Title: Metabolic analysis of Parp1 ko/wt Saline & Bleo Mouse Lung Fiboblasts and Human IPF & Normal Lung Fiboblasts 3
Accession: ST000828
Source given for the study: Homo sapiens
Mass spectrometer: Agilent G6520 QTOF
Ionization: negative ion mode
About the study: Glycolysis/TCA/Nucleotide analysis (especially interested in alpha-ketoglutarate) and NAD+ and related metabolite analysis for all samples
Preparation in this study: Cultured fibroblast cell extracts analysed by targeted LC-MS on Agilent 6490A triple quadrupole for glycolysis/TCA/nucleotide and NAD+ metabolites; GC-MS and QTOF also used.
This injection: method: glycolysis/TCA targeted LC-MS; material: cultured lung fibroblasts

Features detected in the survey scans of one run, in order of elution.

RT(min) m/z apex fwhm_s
34.27 112.985 6.2e2 42
34.27 115.038 5.5e2 21
34.29 339.029 5.4e2 8
34.29 882.996 5.1e2 12
34.30 325.016 1.0e3 15
34.32 187.096 5.8e2 41
34.32 1036.066 5.0e2 4
34.34 138.019 6.4e2 44
34.34 209.068 6.0e2 17
34.34 279.231 5.0e2 15
34.35 228.204 5.6e2 15
34.37 242.174 7.1e2 16
34.37 858.975 6.9e2 69
34.39 347.085 6.2e2 9
34.39 146.027 4.9e2 7
34.40 345.010 5.3e2 8
34.42 130.087 6.2e2 12
34.42 724.489 5.3e2 22
34.45 325.011 7.8e2 10
34.45 134.999 6.4e2 13
34.47 250.039 8.9e2 19
34.47 199.167 8.6e2 19
34.47 113.021 6.3e2 36
34.47 1036.063 4.9e2 6
34.50 449.099 5.4e2 31
34.52 258.921 7.8e2 16
34.52 173.956 6.7e2 17
34.55 435.082 7.8e2 31
34.55 286.097 5.2e2 21
34.57 692.976 6.6e2 13
34.57 345.008 6.5e2 4
34.57 303.231 6.4e2 19
34.57 840.005 6.4e2 9
34.57 242.217 6.3e2 15
34.59 183.004 9.8e2 7
34.59 593.977 8.5e2 30
34.59 223.019 7.4e2 25
34.59 279.230 6.6e2 8
34.59 197.057 5.1e2 9
34.59 429.008 5.0e2 11
34.59 952.016 4.9e2 25
34.60 347.013 6.7e2 10
34.60 195.810 5.6e2 18
34.62 171.103 9.4e2 7
34.62 197.806 5.7e2 47
34.62 882.997 5.3e2 7
34.64 269.245 9.5e2 29
34.64 235.177 9.4e2 9
34.64 276.049 6.2e2 19
34.67 709.936 6.6e2 8
34.67 1036.059 5.9e2 21
34.70 242.171 5.7e2 11
34.70 116.072 5.7e2 25
34.70 293.173 5.4e2 12
34.70 347.083 5.2e2 10
34.72 174.988 1.0e3 7
34.74 312.910 5.3e2 6
34.74 1010.034 5.1e2 10
34.75 387.017 5.9e2 22
34.75 858.974 5.5e2 19
34.75 989.011 5.0e2 9
34.75 286.908 4.9e2 5
34.77 242.218 6.4e2 7
34.77 293.182 5.1e2 16
34.77 340.993 5.1e2 8
34.79 357.930 8.9e2 48
34.79 223.024 6.3e2 8
34.80 277.047 5.3e2 16
34.82 724.490 6.2e2 9
34.82 195.030 5.7e2 13
34.84 177.038 9.7e2 33
34.84 225.079 6.7e2 7
